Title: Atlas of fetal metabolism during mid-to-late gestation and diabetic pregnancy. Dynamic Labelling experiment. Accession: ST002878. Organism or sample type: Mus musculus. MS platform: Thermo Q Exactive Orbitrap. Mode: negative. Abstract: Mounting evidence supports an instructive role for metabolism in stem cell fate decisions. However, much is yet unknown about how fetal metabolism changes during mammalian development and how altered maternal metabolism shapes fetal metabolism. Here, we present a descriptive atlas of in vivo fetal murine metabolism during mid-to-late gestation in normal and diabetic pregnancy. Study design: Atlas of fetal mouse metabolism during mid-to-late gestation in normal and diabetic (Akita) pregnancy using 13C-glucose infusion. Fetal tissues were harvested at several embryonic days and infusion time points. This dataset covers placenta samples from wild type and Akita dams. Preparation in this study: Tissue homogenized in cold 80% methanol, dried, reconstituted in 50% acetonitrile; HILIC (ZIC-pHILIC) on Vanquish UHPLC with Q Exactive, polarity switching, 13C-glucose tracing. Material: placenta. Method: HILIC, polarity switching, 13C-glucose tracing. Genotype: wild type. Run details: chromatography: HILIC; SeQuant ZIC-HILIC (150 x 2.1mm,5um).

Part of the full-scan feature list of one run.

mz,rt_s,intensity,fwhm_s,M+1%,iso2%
87.0072,393,6.0e5,16,-,-
200.9019,393,4.3e5,47,-,-
156.9119,393,4.1e5,38,-,-
414.7639,393,3.7e5,32,-,-
512.6827,393,3.0e5,32,-,-
240.8562,393,2.4e5,35,-,-
338.8136,393,2.4e5,35,-,-
236.8599,396,1.5e7,38,2,20
116.9580,396,8.9e6,62,1,7
198.9038,396,3.2e6,44,-,-
154.9138,396,2.9e6,44,-,-
72.9682,396,1.6e6,56,-,-
374.7715,396,1.6e6,32,3,34
138.9399,396,9.9e5,71,-,-
336.8160,396,8.8e5,32,-,-
301.8266,396,6.7e5,35,-,-
430.7376,396,5.4e5,32,-,-
172.9244,396,3.5e5,38,-,-
254.8704,396,2.9e5,32,-,-
182.9298,396,2.8e5,71,-,-
298.8601,396,2.8e5,38,-,-
357.7927,396,2.7e5,35,-,-
346.0542,399,3.6e7,13,11,3
195.0495,399,7.9e6,16,7,-
384.0099,399,6.2e6,13,12,6
139.9739,399,3.0e6,65,4,7
421.9657,399,1.7e6,13,-,-
134.0454,399,9.9e5,13,-,-
459.9215,399,7.0e5,13,-,-
233.0055,399,5.9e5,13,-,-
368.0358,399,5.7e5,13,-,-
216.9144,399,5.3e5,41,-,-
349.0641,399,5.3e5,13,-,-
177.9299,399,4.2e5,47,11,14
405.9917,399,3.4e5,13,-,-
483.9657,399,3.1e5,13,-,-
423.9630,399,2.3e5,13,-,-
131.0446,403,3.9e6,16,4,-
169.0005,403,1.7e6,13,-,-
113.0341,403,1.0e6,16,-,-
